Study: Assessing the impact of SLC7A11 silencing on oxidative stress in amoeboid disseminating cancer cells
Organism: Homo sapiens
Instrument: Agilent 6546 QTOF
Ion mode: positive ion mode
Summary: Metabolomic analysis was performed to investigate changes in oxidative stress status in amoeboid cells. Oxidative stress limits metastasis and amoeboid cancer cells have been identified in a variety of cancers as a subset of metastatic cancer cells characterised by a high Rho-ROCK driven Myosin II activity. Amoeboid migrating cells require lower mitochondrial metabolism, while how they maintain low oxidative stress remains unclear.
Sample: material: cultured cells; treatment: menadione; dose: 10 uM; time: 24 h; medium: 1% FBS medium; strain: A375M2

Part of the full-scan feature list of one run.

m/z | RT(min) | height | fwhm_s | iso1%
1065.932 | 10.42 | 7.0e3 | 7 | -
1017.875 | 10.42 | 6.9e3 | 5 | -
1007.253 | 10.42 | 6.7e3 | 9 | -
947.943 | 10.42 | 6.5e3 | 8 | -
1163.062 | 10.42 | 6.4e3 | 7 | -
1075.530 | 10.42 | 6.4e3 | 12 | -
1150.274 | 10.42 | 6.2e3 | 10 | 204
1006.504 | 10.42 | 6.2e3 | 6 | -
1152.292 | 10.42 | 6.1e3 | 9 | -
567.359 | 10.44 | 2.4e4 | 5 | 37
1150.639 | 10.44 | 1.6e4 | 8 | -
1065.805 | 10.44 | 1.2e4 | 14 | -
1239.069 | 10.44 | 1.1e4 | 10 | -
1006.868 | 10.44 | 1.0e4 | 7 | -
1008.307 | 10.44 | 9.7e3 | 7 | -
1075.398 | 10.44 | 9.1e3 | 8 | -
1152.212 | 10.44 | 8.3e3 | 6 | -
1007.116 | 10.44 | 7.9e3 | 11 | -
1014.685 | 10.44 | 7.5e3 | 10 | -
947.647 | 10.44 | 7.2e3 | 8 | -
947.585 | 10.44 | 7.1e3 | 6 | -
947.778 | 10.44 | 6.2e3 | 6 | -
947.530 | 10.44 | 6.0e3 | 8 | -
1150.290 | 10.44 | 5.6e3 | 8 | -
1238.768 | 10.44 | 5.1e3 | 11 | -
603.336 | 10.46 | 1.3e4 | 5 | -
1150.568 | 10.46 | 1.2e4 | 12 | -
1006.760 | 10.46 | 1.2e4 | 11 | -
1159.718 | 10.46 | 1.0e4 | 9 | -
1152.067 | 10.46 | 9.5e3 | 8 | -
1159.571 | 10.46 | 9.5e3 | 11 | -
1073.952 | 10.46 | 9.3e3 | 8 | -
1159.353 | 10.46 | 8.3e3 | 15 | -
1082.403 | 10.46 | 8.1e3 | 11 | -
1162.927 | 10.46 | 7.7e3 | 5 | 70
1159.496 | 10.46 | 7.6e3 | 11 | -
295.113 | 10.46 | 7.5e3 | 9 | -
1153.711 | 10.46 | 7.5e3 | 6 | -
1140.635 | 10.46 | 7.3e3 | 4 | -
1163.283 | 10.46 | 7.3e3 | 10 | -
1014.566 | 10.46 | 7.1e3 | 14 | -
1085.662 | 10.46 | 7.0e3 | 14 | -
1094.066 | 10.46 | 6.8e3 | 8 | -
1252.609 | 10.46 | 6.7e3 | 7 | -
947.712 | 10.46 | 6.2e3 | 6 | -
854.228 | 10.46 | 6.2e3 | 12 | -
1014.941 | 10.46 | 5.7e3 | 15 | -
998.871 | 10.46 | 5.5e3 | 8 | -
1008.187 | 10.46 | 5.2e3 | 8 | -
1153.854 | 10.46 | 5.2e3 | 6 | -
1014.752 | 10.47 | 8.7e3 | 15 | -
1248.620 | 10.47 | 8.3e3 | 10 | -
1014.623 | 10.47 | 8.3e3 | 10 | -
1014.878 | 10.47 | 8.1e3 | 11 | -
1159.645 | 10.47 | 7.8e3 | 9 | -
1085.867 | 10.47 | 7.5e3 | 6 | -
696.432 | 10.47 | 7.1e3 | 4 | -
1067.333 | 10.47 | 6.8e3 | 11 | -
1159.366 | 10.47 | 6.8e3 | 9 | -
1163.072 | 10.47 | 6.5e3 | 8 | -
1082.348 | 10.47 | 6.4e3 | 9 | -
1076.786 | 10.47 | 6.1e3 | 8 | -
1083.871 | 10.47 | 5.6e3 | 7 | -
1008.376 | 10.47 | 5.5e3 | 9 | -
1163.627 | 10.47 | 5.4e3 | 5 | -
947.541 | 10.47 | 5.4e3 | 12 | -
1085.465 | 10.47 | 5.4e3 | 9 | 170
102.942 | 10.47 | 5.3e3 | 68 | -
1087.196 | 10.47 | 5.3e3 | 20 | -
1075.198 | 10.47 | 5.3e3 | 8 | -
1082.546 | 10.47 | 5.2e3 | 16 | -
1082.202 | 10.49 | 1.0e4 | 9 | -
1065.331 | 10.49 | 9.5e3 | 11 | -
757.440 | 10.49 | 9.5e3 | 5 | 45
1014.823 | 10.49 | 8.1e3 | 11 | -
1014.696 | 10.49 | 7.7e3 | 12 | -
978.470 | 10.49 | 6.9e3 | 4 | -
296.157 | 10.49 | 6.9e3 | 4 | -
1081.998 | 10.49 | 6.7e3 | 7 | 160
166.046 | 10.49 | 6.5e3 | 8 | -
1151.996 | 10.49 | 5.7e3 | 11 | -
929.477 | 10.49 | 5.3e3 | 20 | -
1065.536 | 10.49 | 5.2e3 | 8 | -
1150.644 | 10.51 | 1.1e4 | 6 | -
1082.137 | 10.51 | 8.1e3 | 15 | -
1159.288 | 10.51 | 6.5e3 | 11 | 90
1082.599 | 10.51 | 6.4e3 | 8 | -
863.013 | 10.51 | 5.9e3 | 11 | -
1093.930 | 10.51 | 5.9e3 | 15 | -
1161.070 | 10.51 | 5.4e3 | 9 | -
1172.061 | 10.51 | 5.3e3 | 12 | -
1076.864 | 10.51 | 5.1e3 | 8 | -
1082.268 | 10.52 | 9.5e3 | 15 | -
1159.428 | 10.52 | 6.9e3 | 9 | -
1248.541 | 10.52 | 5.9e3 | 9 | -
588.821 | 10.52 | 5.1e3 | 20 | -
1159.863 | 10.52 | 5.1e3 | 7 | -
195.111 | 10.54 | 9.7e3 | 10 | -
312.152 | 10.54 | 5.5e3 | 4 | -
1080.459 | 10.54 | 5.2e3 | 9 | -
